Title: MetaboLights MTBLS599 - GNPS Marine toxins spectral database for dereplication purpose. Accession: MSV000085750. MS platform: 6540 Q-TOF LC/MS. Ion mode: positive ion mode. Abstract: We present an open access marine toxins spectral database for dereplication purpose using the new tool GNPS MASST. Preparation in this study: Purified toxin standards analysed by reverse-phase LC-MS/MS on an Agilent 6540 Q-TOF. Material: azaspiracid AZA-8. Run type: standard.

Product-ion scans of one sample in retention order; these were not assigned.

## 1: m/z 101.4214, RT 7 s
++++ (above 60% of base peak): [62.9287]
+++ (25-60%): [64.9266]
++ (5-25%): [77.0382 91.0533 90.9763 79.0541 65.0378 73.0289 67.0539 96.9207 67.9345 80.9461]

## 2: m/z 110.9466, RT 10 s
++++ (above 60% of base peak): [62.9284]
+++ (25-60%): [64.9264 77.0388]
++ (5-25%): [90.9758 79.0543 69.0688 84.0797 67.0542 65.0381 91.0539 89.0596 106.9503 73.0267 84.9588]

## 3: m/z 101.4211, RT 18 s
++++ (above 60% of base peak): [62.9286]
+++ (25-60%): [64.9265]
++ (5-25%): [77.0379 91.0536 79.0542 67.0536 90.9756 65.0379 67.9333 69.0691]

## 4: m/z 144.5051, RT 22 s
++++ (above 60% of base peak): [102.0906]
+++ (25-60%): [84.0804 81.0696 90.9762 80.9472 123.1163]
++ (5-25%): [77.0379 89.0594 79.0531 67.0532 87.0432 95.0854 73.0277 99.0427]

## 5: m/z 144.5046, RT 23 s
++++ (above 60% of base peak): [102.0910]
+++ (25-60%): [84.0803 81.0691]
++ (5-25%): [123.1162 90.9767 67.0536 89.0590 99.0435 79.0538 80.9471 77.0382 87.0434 91.0533 73.0283]

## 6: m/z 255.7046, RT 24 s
++++ (above 60% of base peak): [102.0908]
+++ (25-60%): [84.0803 81.0696 123.1157]
++ (5-25%): [67.0537 89.0587 99.0435 216.1223 202.1067 80.9472 79.0538 87.0440 73.0277 85.0643]

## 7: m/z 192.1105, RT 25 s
++++ (above 60% of base peak): [102.0808]
+++ (25-60%): [84.0722 81.0612]
++ (5-25%): [89.0504 123.1038 80.9397 90.9668 87.0346 67.0472 79.0461 62.0534 73.0204 99.0337 77.0303]

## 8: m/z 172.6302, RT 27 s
++++ (above 60% of base peak): [102.0906]
+++ (25-60%): [84.0803 81.0695 89.0590 67.0535 80.9474 123.1156]
++ (5-25%): [99.0433 79.0543 87.0430 91.0534 73.0278 77.0379 69.0695]

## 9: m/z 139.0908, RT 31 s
++++ (above 60% of base peak): [102.0906 84.0803 81.0693]
+++ (25-60%): [123.1156 77.0379]
++ (5-25%): [99.0427 67.0538 79.0539 80.9476 91.0534 70.0652 95.0845 85.0644 69.0697]

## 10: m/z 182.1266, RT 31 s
++++ (above 60% of base peak): [102.0909 84.0803]
+++ (25-60%): [81.0693 123.1158]
++ (5-25%): [145.0487 67.0538 77.0380 99.0438 79.0538 62.0595 91.0526 65.0379 80.9481 85.0645]

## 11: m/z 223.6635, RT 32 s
++++ (above 60% of base peak): [102.0908 84.0806]
+++ (25-60%): [81.0693 123.1166]
++ (5-25%): [202.1064 145.0490 77.0380 67.0537 216.1215 99.0436 79.0540 89.0592 62.0593 62.9285]

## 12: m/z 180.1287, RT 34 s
++++ (above 60% of base peak): [102.0909 84.0800]
+++ (25-60%): [81.0693 123.1163 62.9287]
++ (5-25%): [99.0435 79.0539 145.0493 77.0377 67.0539 87.0438 89.0592 115.0381 91.0541]

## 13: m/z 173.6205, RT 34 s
++++ (above 60% of base peak): [102.0906 84.0803]
+++ (25-60%): [81.0691 123.1156 62.9287 77.0380]
++ (5-25%): [99.0438 145.0478 67.0533 79.0538 89.0591 69.0697 87.0437 159.0645]

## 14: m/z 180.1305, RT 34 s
++++ (above 60% of base peak): [102.0910 84.0802 81.0692]
+++ (25-60%): [123.1156 62.9285 77.0379 99.0430 79.0537 67.0537]
++ (5-25%): [89.0590 145.0481 91.0540 65.0383 64.9269]

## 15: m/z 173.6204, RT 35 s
++++ (above 60% of base peak): [102.0908 84.0805 81.0695]
+++ (25-60%): [62.9287 123.1155 77.0382 99.0434 67.0535]
++ (5-25%): [89.0595 65.0378 79.0541 145.0486 64.9268 91.0540]

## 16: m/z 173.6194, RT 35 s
++++ (above 60% of base peak): [102.0908 84.0801 81.0693]
+++ (25-60%): [62.9285 123.1156 77.0382 99.0434 64.9264 145.0485]
++ (5-25%): [79.0538 91.0536 67.0535 89.0595 65.0385]

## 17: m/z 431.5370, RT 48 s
++++ (above 60% of base peak): [62.9286]
+++ (25-60%): [102.0908 84.0804 64.9267 77.0374]
++ (5-25%): [81.0696 123.1156 91.0541 67.0536 202.1060 79.0540 65.0382 99.0431 159.0633]

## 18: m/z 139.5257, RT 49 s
++++ (above 60% of base peak): [62.9285]
+++ (25-60%): [64.9262 102.0905 77.0381 84.0804]
++ (5-25%): [81.0701 67.0536 123.1155 79.0532 99.0436 90.9755 91.0525 65.0383 115.0374]

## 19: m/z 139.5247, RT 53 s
++++ (above 60% of base peak): [62.9289]
+++ (25-60%): [64.9268]
++ (5-25%): [102.0901 77.0372 81.0693 84.0800 90.9761 67.0535 123.1159 91.0531 79.0534 99.0447 107.0482 105.0686]

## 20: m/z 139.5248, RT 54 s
++++ (above 60% of base peak): [62.9287]
+++ (25-60%): [64.9266 84.0798 77.0383]
++ (5-25%): [81.0696 102.0908 79.0537 90.9764 67.0538 65.0375 123.1159 91.0530 72.9376 89.0590]

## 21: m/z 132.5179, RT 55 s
++++ (above 60% of base peak): [62.9286]
+++ (25-60%): [64.9269]
++ (5-25%): [77.0375 81.0687 84.0801 102.0905 91.0539 67.0535 123.1155 89.0593 79.0538 90.9757 65.0381 69.0693]

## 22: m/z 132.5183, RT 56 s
++++ (above 60% of base peak): [62.9285]
+++ (25-60%): [64.9267 84.0798 77.0378 102.0905]
++ (5-25%): [81.0689 67.0538 123.1157 79.0541 91.0538 99.0443 65.0388 89.0591 84.9589]

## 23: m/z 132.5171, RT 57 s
++++ (above 60% of base peak): [62.9286]
+++ (25-60%): [102.0902 64.9264]
++ (5-25%): [77.0381 84.0799 81.0691 90.9757 79.0543 91.0541 99.0425 123.1151 93.0696 72.9374 65.0381]

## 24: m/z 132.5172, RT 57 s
++++ (above 60% of base peak): [62.9286]
+++ (25-60%): [64.9267]
++ (5-25%): [102.0915 81.0691 77.0381 84.0798 91.0535 65.0384 67.0542 79.0536 123.1163 73.0276 107.0833 90.9766]

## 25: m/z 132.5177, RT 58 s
++++ (above 60% of base peak): [62.9285]
+++ (25-60%): [64.9262 77.0382]
++ (5-25%): [81.0696 102.0905 84.0799 90.9757 91.0536 123.1163 79.0543 67.0538 67.9335 89.0596 65.0375]

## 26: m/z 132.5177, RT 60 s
++++ (above 60% of base peak): [62.9285]
+++ (25-60%): [64.9268]
++ (5-25%): [77.0383 102.0907 81.0697 79.0539 84.0806 91.0539 67.0539 90.9766 65.0389 123.1168 115.0532 105.0688]

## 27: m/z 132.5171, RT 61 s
++++ (above 60% of base peak): [62.9287]
+++ (25-60%): [64.9269 102.0901]
++ (5-25%): [77.0378 90.9765 79.0538 91.0543 81.0696 67.0535 84.0799 89.0580 67.9345 65.0374 123.1173]

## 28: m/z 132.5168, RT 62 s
++++ (above 60% of base peak): [62.9287]
+++ (25-60%): [64.9271 77.0377]
++ (5-25%): [102.0910 81.0689 79.0533 90.9766 123.1157 67.9341 67.0540 72.9358 65.0384 84.0799 89.0585]

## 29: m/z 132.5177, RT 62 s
++++ (above 60% of base peak): [62.9282]
+++ (25-60%): [64.9263 77.0382]
++ (5-25%): [67.0533 90.9754 84.0806 91.0531 81.0693 102.0903 79.0531 123.1170 65.0391 71.9286 107.0486]

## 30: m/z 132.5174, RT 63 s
++++ (above 60% of base peak): [62.9285]
+++ (25-60%): [64.9267]
++ (5-25%): [77.0375 102.0910 84.0804 70.0654 67.0534 81.0681 72.9368 91.0545 89.0580 90.9761 65.0386 123.1169]

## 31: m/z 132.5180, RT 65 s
++++ (above 60% of base peak): [62.9285]
+++ (25-60%): [64.9266]
++ (5-25%): [77.0375 91.0543 102.0903 81.0691 67.0534 84.0812 79.0542 90.9761 97.0644 123.1148 95.0852 107.0481]

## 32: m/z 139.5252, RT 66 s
++++ (above 60% of base peak): [62.9285]
+++ (25-60%): [64.9270]
++ (5-25%): [102.0909 77.0381 81.0692 91.0531 67.0539 84.0808 79.0536 123.1145 90.9759 95.0854 72.9362 80.9486]

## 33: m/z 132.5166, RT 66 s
++++ (above 60% of base peak): [62.9285]
+++ (25-60%): [64.9268 77.0377 102.0908]
++ (5-25%): [81.0690 84.0801 91.0528 65.0375 67.0542 79.0541 90.9766 93.0703 107.0466 123.1156]

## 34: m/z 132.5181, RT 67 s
++++ (above 60% of base peak): [62.9287]
+++ (25-60%): [64.9268]
++ (5-25%): [102.0908 77.0381 91.0535 123.1169 84.0801 67.0542 79.0533 90.9769 81.0694 93.0677 123.0794 73.0282]

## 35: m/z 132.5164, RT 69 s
++++ (above 60% of base peak): [62.9286]
+++ (25-60%): [64.9269]
++ (5-25%): [77.0381 102.0904 91.0534 81.0689 90.9766 84.0806 79.0537 67.0530 65.0380 89.0595 67.9336 69.0702]

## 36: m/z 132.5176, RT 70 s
++++ (above 60% of base peak): [62.9286]
+++ (25-60%): [64.9265 77.0374]
++ (5-25%): [79.0540 91.0536 81.0693 65.0387 102.0905 67.0530 90.9758 84.0809 89.0596 123.1167 69.0701]

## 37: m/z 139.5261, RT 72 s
++++ (above 60% of base peak): [62.9285]
+++ (25-60%): [64.9265]
++ (5-25%): [77.0384 91.0535 90.9759 79.0546 81.0700 102.0904 84.0800 67.0529 65.0381 89.0577 107.0843 106.9502]

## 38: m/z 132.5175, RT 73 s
++++ (above 60% of base peak): [62.9286]
+++ (25-60%): [64.9264 77.0382]
++ (5-25%): [67.0533 91.0524 81.0692 102.0913 90.9756 72.9368 65.0381 71.9293 123.1149 84.0794 69.0693]

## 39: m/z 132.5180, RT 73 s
++++ (above 60% of base peak): [62.9287]
+++ (25-60%): [64.9268 77.0385]
++ (5-25%): [90.9765 81.0695 102.0910 67.0535 91.0541 89.0582 65.0383 123.1166 79.0546 72.9360 107.0483]

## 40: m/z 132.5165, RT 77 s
++++ (above 60% of base peak): [62.9286]
+++ (25-60%): [64.9269 77.0385]
++ (5-25%): [102.0902 79.0537 91.0528 67.0539 65.0377 90.9762 84.0811 81.0688 123.1158 72.9372 93.0673]

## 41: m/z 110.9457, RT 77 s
++++ (above 60% of base peak): [62.9284]
+++ (25-60%): [64.9264]
++ (5-25%): [77.0383 102.0909 91.0537 79.0538 90.9748 81.0694 84.0796 65.0373 107.0857 72.9363 67.9337 67.0541]

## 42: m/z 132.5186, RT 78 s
++++ (above 60% of base peak): [62.9285]
+++ (25-60%): [64.9269]
++ (5-25%): [77.0382 91.0539 79.0536 102.0911 84.0797 67.0540 90.9756 81.0695 123.1157 89.0596 95.0840 71.0489]

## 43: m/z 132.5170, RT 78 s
++++ (above 60% of base peak): [62.9286]
+++ (25-60%): [64.9266]
++ (5-25%): [77.0380 91.0535 81.0690 84.0811 90.9768 79.0537 65.0384 102.0909 67.0534 123.1159 72.9361 105.0689]

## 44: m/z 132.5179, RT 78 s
++++ (above 60% of base peak): [62.9285]
+++ (25-60%): [64.9271]
++ (5-25%): [77.0382 91.0532 81.0683 79.0536 67.0532 84.0804 102.0915 65.0382 105.0697 69.0674 71.9291]
+ (below 5%): [121.0991]

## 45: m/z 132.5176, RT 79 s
++++ (above 60% of base peak): [62.9289]
+++ (25-60%): [64.9263]
++ (5-25%): [77.0375 90.9764 91.0541 65.0387 81.0684 79.0530 84.0799 67.0536 123.1162 102.0908 105.0683 123.0788]

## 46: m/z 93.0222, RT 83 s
++++ (above 60% of base peak): [62.9285]
+++ (25-60%): [64.9265]
++ (5-25%): [77.0378 81.0689 67.0541 84.0806 91.0538 90.9756 79.0526 73.0274 65.0386]
+ (below 5%): [72.9358 80.0514 71.9292]

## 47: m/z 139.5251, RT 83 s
++++ (above 60% of base peak): [62.9286]
+++ (25-60%): [64.9267 77.0381]
++ (5-25%): [91.0533 90.9757 81.0693 79.0532 72.9360 67.0535 102.0909 89.0596 122.9249 84.0808 73.0289]

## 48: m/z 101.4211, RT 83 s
++++ (above 60% of base peak): [62.9285]
+++ (25-60%): [64.9265 77.0377]
++ (5-25%): [84.0798 90.9765 79.0534 65.0384 91.0541 81.0696 67.0533 73.0288 69.0694 95.0838 89.0599]

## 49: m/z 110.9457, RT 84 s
++++ (above 60% of base peak): [62.9286]
+++ (25-60%): [64.9265 77.0377]
++ (5-25%): [91.0526 67.0527 65.0379 90.9755 79.0538 102.0911 81.0695 84.9587 96.9221 70.0657 107.0472]

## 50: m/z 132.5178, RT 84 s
++++ (above 60% of base peak): [62.9287]
+++ (25-60%): [64.9267 77.0381]
++ (5-25%): [81.0698 90.9767 102.0903 79.0540 67.0529 84.0801 67.9348 123.1167 73.0279 89.0590 72.9361]

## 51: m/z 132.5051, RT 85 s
++++ (above 60% of base peak): [62.9226]
+++ (25-60%): [64.9202 77.0312]
++ (5-25%): [91.0448 81.0624 79.0457 67.0471 90.9675 84.0724 65.0324 102.0807 95.0751 112.8849 115.0438]

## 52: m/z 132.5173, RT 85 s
++++ (above 60% of base peak): [62.9286]
+++ (25-60%): [64.9267 77.0386]
++ (5-25%): [91.0538 90.9764 79.0531 84.0806 67.0543 123.1159 102.0896 93.0690 65.0378 81.0690 105.0684]

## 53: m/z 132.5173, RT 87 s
++++ (above 60% of base peak): [62.9285]
+++ (25-60%): [64.9264]
++ (5-25%): [77.0377 90.9761 67.0540 91.0532 65.0381 79.0533 72.9369 70.0645 73.0292 89.0584 67.9338 84.0802]

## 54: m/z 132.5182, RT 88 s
++++ (above 60% of base peak): [62.9284]
+++ (25-60%): [64.9267 77.0380]
++ (5-25%): [91.0534 79.0535 81.0686 90.9761 65.0383 67.0535 102.0903 84.0796 73.0277 71.0482 72.9366]

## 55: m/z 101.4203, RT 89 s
++++ (above 60% of base peak): [62.9286]
+++ (25-60%): [64.9266 77.0382]
++ (5-25%): [81.0693 79.0536 91.0539 90.9764 67.0535 93.0653 69.0705 89.0603 84.0791 71.0487 80.9470]

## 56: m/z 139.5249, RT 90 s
++++ (above 60% of base peak): [62.9285]
+++ (25-60%): [64.9271]
++ (5-25%): [77.0385 91.0533 102.0915 79.0532 81.0692 90.9760 93.0694 84.0804 65.0377 67.0536 115.0536 83.0492]

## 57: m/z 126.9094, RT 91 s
++++ (above 60% of base peak): [62.9230]
+++ (25-60%): [64.9211 77.0313]
++ (5-25%): [102.0817 91.0455 67.0481 90.9681 79.0471 81.0625 89.0504 65.0318 84.0733 94.0574 73.0212]

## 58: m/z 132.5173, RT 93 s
++++ (above 60% of base peak): [62.9286]
+++ (25-60%): [64.9267 77.0383]
++ (5-25%): [79.0537 91.0526 90.9759 81.0698 67.0537 72.9358 84.0808 102.0902 95.0853 123.1156 73.0271]

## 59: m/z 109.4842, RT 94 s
++++ (above 60% of base peak): [62.9286]
+++ (25-60%): [64.9266]
++ (5-25%): [77.0384 67.0538 91.0539 90.9762 79.0540 102.0901 81.0685 97.0643 105.0688 72.9367]

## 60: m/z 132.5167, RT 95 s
++++ (above 60% of base peak): [62.9285]
+++ (25-60%): [64.9265 77.0376]
++ (5-25%): [90.9764 81.0686 67.0537 91.0535 84.0810 79.0542 102.0903 65.0379 93.0692 89.0601 123.0796]
